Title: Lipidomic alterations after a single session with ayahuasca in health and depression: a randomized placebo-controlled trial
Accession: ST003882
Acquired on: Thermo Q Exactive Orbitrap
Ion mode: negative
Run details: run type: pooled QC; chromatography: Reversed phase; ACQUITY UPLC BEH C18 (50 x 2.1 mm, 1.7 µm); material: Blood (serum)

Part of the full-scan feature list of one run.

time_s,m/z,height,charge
137,330.9016,1.4e5,-
138,275.9712,7.7e4,-
139,142.9751,8.4e4,-
142,146.9598,1.5e5,-
142,141.0627,1.3e5,-
143,172.9502,9.2e4,-
144,470.8279,9.2e4,-
146,494.8279,1.1e5,-
146,285.2071,8.4e4,-
147,125.9001,9.6e4,-
147,371.1703,7.1e4,-
147,335.2204,8.4e4,-
147,550.7686,7.5e4,-
148,141.0609,1.5e5,-
150,172.9503,8.5e4,-
150,467.3117,2.5e5,-
150,171.0663,8.2e4,-
151,146.9720,1.7e5,-
151,172.9655,1.0e5,-
153,300.9120,1.1e5,-
154,573.8047,8.4e4,-
156,330.9558,1.5e5,-
156,654.8080,1.1e5,-
156,270.9349,7.6e4,-
156,116.9345,7.5e4,-
158,394.9026,7.4e4,-
159,131.0350,7.5e4,-
159,235.9209,9.4e4,-
159,259.1186,8.5e4,-
159,396.1460,7.8e4,-
160,412.8244,7.2e4,-
161,125.9001,8.5e4,-
161,512.8384,1.4e5,-
161,431.8349,9.2e4,-
161,339.2902,7.9e4,-
162,436.8581,1.0e5,-
162,253.1444,7.4e4,-
162,147.0132,7.4e4,-
163,141.0114,3.0e5,-
164,141.0614,1.4e5,-
164,129.0193,1.2e5,-
165,205.1597,4.3e5,1
166,290.8834,7.3e4,-
167,434.8612,4.4e5,-
167,140.9723,1.5e5,-
167,364.9281,1.3e5,-
167,172.9501,9.0e4,-
167,146.9186,7.3e4,-
168,312.8987,3.2e5,1
168,392.8509,7.1e4,-
169,249.1496,7.6e4,-
170,430.8354,2.5e5,-
172,311.9015,4.4e5,-
173,172.9656,8.9e4,-
173,496.8899,7.2e4,-
173,352.9486,1.5e5,-
173,572.8052,1.5e5,-
173,435.8608,1.4e5,-
173,352.8569,1.0e5,-
173,161.0455,9.9e4,-
173,125.8999,9.2e4,-
173,172.9500,9.1e4,-
175,361.2359,3.8e5,1
175,375.2207,3.4e5,1
176,293.8910,4.5e5,-
176,334.9927,9.6e4,-
178,251.1481,7.3e4,-
178,358.9460,8.9e4,-
178,493.3384,7.7e4,-
179,628.7459,7.8e4,-
181,448.8460,1.2e5,-
181,141.0114,3.1e5,-
181,230.9346,9.9e4,-
181,172.9500,8.8e4,-
181,255.1238,7.4e4,-
182,315.9272,4.4e5,-
182,146.9600,1.6e5,-
182,146.9610,1.2e5,-
182,125.9000,1.1e5,-
182,294.9425,8.1e4,-
183,286.9509,7.7e4,-
183,258.9162,7.4e4,-
184,186.1135,1.0e5,-
185,329.2486,1.4e5,-
185,141.0625,1.3e5,-
185,443.8660,7.2e4,-
186,294.8882,2.7e5,-
187,293.9455,1.1e5,-
187,508.8126,1.7e5,1
187,236.9531,1.6e5,-
187,347.1714,1.4e5,-
187,231.0873,7.9e4,-
187,410.1620,7.8e4,-
187,357.1918,7.2e4,-
188,442.8665,1.8e5,-
188,172.9656,8.1e4,-
188,394.9036,7.7e4,-
189,216.9201,8.1e4,-
190,337.1428,1.6e5,-
190,146.9720,1.7e5,-
190,165.0192,7.5e4,-
191,274.8794,8.7e4,-
192,141.0117,2.7e5,-
192,147.0133,8.4e4,-
193,183.0047,8.5e4,-
193,212.9283,7.2e4,-
194,140.9725,1.4e5,-
194,146.9182,7.8e4,-
195,393.9041,2.2e5,-
195,229.0446,7.3e4,-
196,141.0113,2.9e5,-
196,146.9598,1.6e5,-
196,221.0666,8.2e4,-
196,442.9796,1.9e5,-
196,216.9886,1.6e5,-
196,412.9501,1.2e5,-
196,141.0628,1.0e5,-
196,149.0094,7.6e4,-
197,267.2329,1.7e5,-
197,337.2360,8.7e4,-
197,319.0338,7.1e4,-
198,412.8951,1.8e5,-
198,568.9478,1.4e5,-
198,452.2936,1.2e5,-
198,274.9622,1.0e5,-
198,345.1555,9.0e4,-
198,172.9501,8.6e4,-
198,241.1808,8.3e4,-
199,287.9114,3.8e5,-
199,209.9341,2.2e5,-
199,614.9843,1.8e5,-
199,229.1442,9.1e4,-
199,299.1497,8.5e4,-
199,116.0798,8.3e4,-
199,271.1188,8.2e4,-
200,253.1442,9.1e4,-
200,358.9514,7.2e4,-
201,538.9982,2.3e5,-
201,118.0411,9.1e4,-
201,471.8823,7.9e4,-
201,276.9312,1.2e5,-
202,268.9014,3.0e5,-
202,278.0006,3.0e5,-
202,219.9990,1.3e5,-
202,490.8731,1.1e5,-
202,468.8367,1.0e5,-
203,216.9888,2.0e5,-
203,203.9907,1.9e5,-
203,433.9550,1.9e5,-
203,224.9928,1.8e5,-
203,309.0318,8.9e4,-
203,249.1496,7.9e4,-
203,313.1653,7.7e4,-
204,412.8738,1.5e5,-
204,139.0070,8.9e4,-
204,127.0764,7.1e4,-
204,494.9404,7.1e4,-
204,174.9924,3.9e5,-
204,216.9943,3.9e5,-
204,469.8852,3.6e5,-
204,334.8966,3.1e5,1
204,476.9844,2.8e5,1
204,221.0663,2.1e5,-
204,599.0066,1.1e5,-
204,523.0205,1.0e5,-
204,206.9804,9.6e4,-
204,418.9547,7.6e4,-
204,387.2024,7.2e4,-
205,343.0369,3.6e5,-
205,344.9988,3.4e5,1
205,361.0114,2.9e5,-
205,330.8926,2.8e5,-
205,532.9813,2.5e5,-
205,400.9981,2.4e5,-
205,176.9809,2.4e5,-
205,217.0868,2.2e5,-
205,396.9817,1.5e5,-
205,157.0355,1.5e5,-
205,543.2838,1.2e5,-
205,380.0050,1.1e5,-
205,414.8724,1.0e5,-
205,316.9123,9.3e4,-
205,117.0558,9.1e4,-
205,183.0047,8.1e4,-
205,184.0103,7.1e4,-
206,394.9812,4.1e5,-
206,217.0117,3.6e5,-
206,366.8858,3.4e5,1
206,314.9157,2.9e5,-
206,517.0036,2.4e5,-
206,365.0314,2.4e5,-
206,269.0131,2.2e5,-
206,216.9171,2.1e5,-
206,217.0171,2.0e5,-
206,336.9518,1.7e5,-
206,428.9148,1.7e5,-
206,330.9469,1.5e5,-
206,378.9850,1.3e5,-
206,221.9993,1.3e5,-
206,345.0344,1.1e5,-
